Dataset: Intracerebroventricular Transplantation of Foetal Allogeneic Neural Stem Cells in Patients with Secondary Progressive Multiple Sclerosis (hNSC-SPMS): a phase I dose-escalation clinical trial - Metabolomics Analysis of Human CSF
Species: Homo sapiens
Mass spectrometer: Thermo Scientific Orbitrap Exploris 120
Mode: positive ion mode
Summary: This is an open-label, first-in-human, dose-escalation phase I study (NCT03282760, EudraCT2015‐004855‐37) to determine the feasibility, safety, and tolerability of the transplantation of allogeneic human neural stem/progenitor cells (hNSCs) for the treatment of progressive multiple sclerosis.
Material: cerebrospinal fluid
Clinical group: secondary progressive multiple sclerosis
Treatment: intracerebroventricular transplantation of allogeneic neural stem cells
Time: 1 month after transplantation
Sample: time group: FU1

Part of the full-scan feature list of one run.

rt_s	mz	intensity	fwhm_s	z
250	333.0473	3.8e4	8	-
250	669.1561	4.2e4	17	-
252	172.9947	3.9e4	5	-
253	138.4800	3.8e4	4	-
254	112.5197	1.1e5	2	-
254	101.0107	3.7e4	6	-
254	200.9911	4.5e4	5	-
254	172.9962	4.1e4	8	-
254	449.1140	3.9e4	16	-
256	200.9910	3.9e4	2	-
257	101.0114	4.0e4	8	-
257	116.9621	5.6e4	30	-
259	183.9883	4.3e4	3	-
261	101.0111	3.8e4	9	-
265	172.9959	4.0e4	2	-
266	181.9959	3.8e4	17	-
267	112.5197	7.2e4	4	-
267	100.5130	4.3e4	25	-
271	99.0139	2.7e5	4	-
271	112.5198	6.0e4	4	-
273	99.0138	2.3e5	2	-
275	101.0115	4.2e4	6	-
275	110.5219	1.2e5	2	-
277	90.0085	1.2e5	7	-
278	99.0139	2.5e5	4	-
279	99.0138	2.3e5	2	-
279	110.5219	9.3e4	5	-
281	270.2145	3.9e4	48	-
282	99.0139	2.1e5	5	-
283	90.0085	1.2e5	3	-
284	90.0084	8.7e4	2	-
284	110.5219	6.5e4	6	-
286	99.0139	1.9e5	14	-
289	112.5197	4.1e4	3	-
289	90.0085	1.0e5	4	-
290	110.5219	5.3e4	4	-
292	90.0085	9.3e4	4	-
295	90.0085	8.6e4	5	-
296	171.1014	3.7e4	2	-
